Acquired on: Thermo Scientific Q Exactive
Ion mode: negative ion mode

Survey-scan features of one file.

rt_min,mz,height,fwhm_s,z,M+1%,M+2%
17.37,346.010,2.5e5,2,-,-,-
17.37,475.950,2.1e5,2,-,-,-
17.37,542.967,2.0e5,4,-,-,-
17.37,322.976,2.0e5,2,-,-,-
17.37,540.969,1.9e5,2,-,-,-
17.37,584.959,1.9e5,2,-,-,-
17.37,263.147,1.8e5,3,-,-,-
17.37,569.962,1.8e5,3,-,-,-
17.37,548.956,6.0e5,4,-,-,-
17.37,239.997,6.0e5,5,-,-,-
17.37,462.938,5.1e5,5,-,-,-
17.37,180.041,4.0e5,3,-,-,-
17.37,180.038,3.8e5,2,-,-,-
17.37,254.967,2.4e5,4,-,-,-
17.37,330.989,2.3e5,3,-,-,-
17.37,510.962,2.0e5,2,-,-,-
17.37,573.956,1.9e5,4,-,-,-
17.37,599.956,1.8e5,2,-,-,-
17.37,566.924,1.8e5,2,-,-,-
17.37,565.939,1.5e5,1,-,-,-
17.37,648.929,1.5e5,1,-,-,-
17.37,646.934,1.5e5,2,-,-,-
17.37,159.965,1.4e5,2,-,-,-
17.38,166.983,7.7e5,3,-,-,-
17.38,158.970,5.0e5,6,-,-,-
17.38,376.963,4.8e5,4,-,-,-
17.38,181.035,3.0e5,2,-,-,-
17.38,358.953,2.9e5,4,-,-,-
17.38,138.020,2.6e5,3,-,-,-
17.38,85.029,1.5e5,2,-,-,-
17.38,221.030,1.4e5,2,-,-,-
17.38,380.935,6.4e5,6,-,-,-
17.38,466.953,6.3e5,5,-,-,-
17.38,386.942,4.7e5,6,-,-,-
17.38,276.949,4.2e5,7,-,-,-
17.38,114.980,4.1e5,4,-,-,-
17.38,532.925,3.2e5,4,-,-,-
17.38,592.946,3.1e5,4,-,-,-
17.38,509.967,2.5e5,2,-,-,-
17.38,227.005,2.5e5,3,-,-,-
17.38,129.092,2.3e5,38,-,-,-
17.38,428.959,1.7e5,3,-,-,-
17.38,136.991,1.6e5,35,-,-,-
17.38,712.905,1.5e5,2,-,-,-
17.38,600.932,1.4e5,2,-,-,-
17.39,516.951,6.7e5,6,-,-,-
17.39,115.076,4.1e5,4,-,-,-
17.39,294.960,2.6e5,4,-,-,-
17.39,245.997,2.6e5,6,-,-,-
17.39,143.999,2.5e5,12,-,-,-
17.39,556.944,2.3e5,4,-,-,-
17.39,402.916,2.2e5,4,-,-,-
17.39,346.937,2.2e5,5,-,-,-
17.39,264.008,2.1e5,6,-,-,-
17.39,264.953,2.0e5,6,-,-,-
17.39,135.045,1.7e5,9,-,-,-
17.39,328.000,1.4e5,5,-,-,-
17.39,384.950,7.8e5,5,-,-,-
17.39,157.087,1.8e5,36,-,-,-
17.39,137.996,1.5e5,3,-,-,-
17.39,242.965,1.4e5,11,-,-,-
17.39,630.902,1.2e5,2,-,-,-
17.40,154.062,7.2e5,5,-,-,-
17.40,298.931,7.1e5,8,-,-,-
17.40,450.922,3.6e5,5,-,-,-
17.40,392.937,2.8e5,6,-,-,-
17.40,261.979,2.2e5,15,-,-,-
17.40,329.979,2.0e5,7,-,-,-
17.40,100.004,1.7e5,2,-,-,-
17.40,152.035,1.5e5,6,-,-,-
17.40,518.930,1.5e5,2,-,-,-
17.40,185.155,1.1e5,2,-,-,-
17.40,302.947,9.3e5,6,1,5,-
17.40,100.986,8.0e5,3,-,-,-
17.40,162.940,4.1e5,2,-,-,-
17.40,240.973,3.7e5,7,-,-,-
17.40,171.139,3.1e5,39,-,-,-
17.40,196.994,2.9e5,3,-,-,-
17.40,154.947,2.3e5,2,-,-,-
17.40,166.993,2.3e5,11,-,-,-
17.40,180.977,1.8e5,5,-,-,-
17.40,458.909,1.7e5,4,-,-,-
17.40,482.926,1.5e5,2,-,-,-
17.40,470.924,1.4e5,3,-,-,-
17.40,512.923,1.3e5,1,-,-,-
17.40,496.948,1.2e5,2,-,-,-
17.40,278.000,1.1e5,2,-,-,-
17.40,578.950,1.1e5,5,-,-,-
17.40,638.889,1.1e5,3,-,-,-
17.41,172.958,6.5e5,3,-,-,-
17.41,145.971,2.5e5,2,-,-,-
17.41,99.038,2.3e5,4,-,-,-
17.41,428.940,2.2e5,3,-,-,-
17.41,101.011,1.7e5,8,-,-,-
17.41,484.919,1.6e5,6,-,-,-
17.41,235.953,1.5e5,2,-,-,-
17.41,198.981,1.1e5,3,-,-,-
17.41,101.981,6.2e5,2,-,-,-
17.41,368.919,4.5e5,6,-,-,-
17.41,330.963,3.2e5,7,-,-,-
17.41,474.940,2.1e5,5,-,-,-
17.41,388.922,2.0e5,7,-,-,-
17.41,320.913,1.8e5,6,-,-,-
17.41,318.922,1.3e5,4,-,-,-
17.42,258.986,9.1e5,15,-,-,-
17.42,286.916,4.5e5,7,-,-,-
17.42,248.985,2.8e5,11,-,-,-
17.42,98.974,2.3e5,5,-,-,-
17.42,436.927,2.0e5,6,-,-,-
17.42,263.958,1.5e5,4,-,-,-
17.42,540.912,1.4e5,4,-,-,-
17.42,150.002,1.3e5,37,-,-,-
17.42,264.934,1.3e5,6,-,-,-
17.42,474.883,1.1e5,2,-,-,-
17.42,414.945,1.1e5,3,-,-,-
17.42,85.999,5.6e5,4,-,-,-
17.42,304.939,4.8e5,9,-,-,-
17.42,95.980,3.5e5,7,-,-,-
17.42,248.960,3.4e5,11,-,-,-
17.42,201.020,3.1e5,19,-,-,-
17.42,326.908,1.8e5,6,-,-,-
17.42,232.979,1.5e5,3,-,-,-
17.42,334.896,1.5e5,7,-,-,-
17.42,151.040,1.2e5,36,-,-,-
17.42,256.921,1.1e5,7,-,-,-
17.43,131.083,8.6e5,36,-,-,-
17.43,255.233,2.3e5,37,-,-,-
17.43,117.929,1.7e5,2,-,-,-
17.43,164.978,1.5e5,9,-,-,-
17.43,247.977,1.2e5,9,-,-,-
17.43,116.929,8.5e5,4,-,-,-
17.43,310.935,5.8e5,8,-,-,-
17.43,306.919,2.8e5,9,-,-,-
17.43,72.009,2.4e5,5,-,-,-
17.43,244.963,2.2e5,7,-,-,-
17.43,181.090,1.2e5,3,-,-,-
17.44,158.939,2.3e5,5,-,-,-
17.44,244.905,2.2e5,10,-,-,-
17.44,73.029,7.2e5,2,-,-,-
17.44,240.947,5.8e5,15,-,-,-
17.44,280.968,1.5e5,7,-,-,-
17.44,177.983,1.3e5,17,-,-,-
17.44,162.077,1.2e5,3,-,-,-
17.45,144.975,7.4e5,10,-,-,-
17.45,181.090,1.2e5,2,-,-,-
17.45,182.988,1.1e5,21,-,-,-
17.45,376.906,2.0e5,8,-,-,-
17.45,354.924,2.0e5,7,-,-,-
17.45,131.071,1.1e5,37,-,-,-
17.46,228.931,8.9e5,13,-,-,-
17.46,87.045,3.2e5,18,-,-,-
17.46,98.974,2.7e5,12,-,-,-
17.46,107.036,1.9e5,3,-,-,-
17.46,272.921,1.9e5,12,-,-,-
17.46,91.030,1.7e5,7,-,-,-
17.46,132.056,1.5e5,4,-,-,-
17.46,107.025,1.2e5,4,-,-,-
17.46,83.025,6.8e5,6,-,-,-
17.46,112.986,6.3e5,4,-,-,-
17.46,85.999,5.5e5,1,-,-,-
17.46,222.915,1.3e5,3,-,-,-
17.46,268.924,1.3e5,10,-,-,-
17.47,294.903,3.2e5,11,-,-,-
17.47,283.022,1.1e5,2,-,-,-
17.47,188.939,8.0e5,16,-,-,-
17.47,118.041,1.2e5,33,-,-,-
17.48,126.905,4.0e5,31,-,-,-
17.48,73.029,7.2e5,2,-,-,-
17.48,101.061,3.9e5,23,-,-,-
17.48,198.965,2.8e5,14,-,-,-
17.48,180.952,2.0e5,34,-,-,-
17.48,99.038,1.8e5,4,-,-,-
17.48,233.154,1.2e5,5,-,-,-
17.49,119.076,1.0e5,6,-,-,-
17.49,72.009,2.3e5,31,-,-,-
17.49,130.087,1.9e5,36,-,-,-
17.49,206.950,1.7e5,13,-,-,-
17.50,112.986,7.5e5,3,-,-,-
17.50,115.076,3.8e5,34,-,-,-
17.50,92.975,3.6e5,9,-,-,-
17.50,260.892,1.4e5,34,-,-,-
17.50,136.962,1.3e5,29,-,-,-
17.51,227.201,1.1e5,34,-,-,-
17.52,101.024,4.0e5,12,-,-,-
17.52,224.916,3.1e5,24,-,-,-
17.52,87.009,2.9e5,9,-,-,-
17.52,115.007,1.4e5,34,-,-,-
17.52,116.929,6.3e5,6,-,-,-
17.52,171.102,1.4e5,35,-,-,-
17.52,94.030,1.2e5,9,-,-,-
17.53,92.975,3.8e5,3,-,-,-
17.53,135.051,2.8e5,38,-,-,-
17.53,122.033,1.7e5,35,-,-,-
17.53,138.020,2.7e5,35,-,-,-
17.53,100.004,2.1e5,34,-,-,-
17.53,91.030,1.6e5,1,-,-,-
17.54,112.986,7.8e5,2,-,-,-
17.54,144.975,6.6e5,3,-,-,-
17.54,109.041,3.4e5,11,-,-,-
17.54,105.046,1.2e5,4,-,-,-
